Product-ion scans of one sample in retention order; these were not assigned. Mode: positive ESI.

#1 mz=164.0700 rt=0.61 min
- 82.014   15
- 100.024   100
- 118.035   32
- 123.040   8

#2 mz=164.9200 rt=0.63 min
- 82.014   5
- 83.014   12
- 100.024   35
- 101.025   81
- 118.035   11
- 119.036   27
- 124.041   8
- 142.034   8
- 147.091   13
- 164.920   100

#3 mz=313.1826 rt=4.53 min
- 109.065   41
- 133.101   39
- 203.106   45
- 231.102   45
- 231.138   42
- 249.111   61
- 277.107   46
- 277.143   56
- 295.114   46
- 313.186   100

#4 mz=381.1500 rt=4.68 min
- 187.112   25
- 271.132   29
- 289.142   26
- 299.127   40
- 317.138   47
- 335.146   29
- 345.133   45
- 345.170   32
- 363.144   60
- 381.150   100

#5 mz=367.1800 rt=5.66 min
- 107.085   57
- 109.065   56
- 119.085   50
- 257.153   51
- 285.148   75
- 303.159   74
- 331.153   74
- 331.190   50
- 349.164   100
- 350.165   56

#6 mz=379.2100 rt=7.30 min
- 85.065   52
- 95.085   41
- 107.085   44
- 119.085   37
- 169.086   37
- 295.173   47
- 343.190   56
- 361.162   42
- 361.200   51
- 379.206   100

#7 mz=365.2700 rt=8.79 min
- 81.070   9
- 93.070   9
- 95.085   10
- 107.085   11
- 119.085   8
- 145.101   8
- 149.096   9
- 347.184   8
- 347.223   9
- 365.267   100
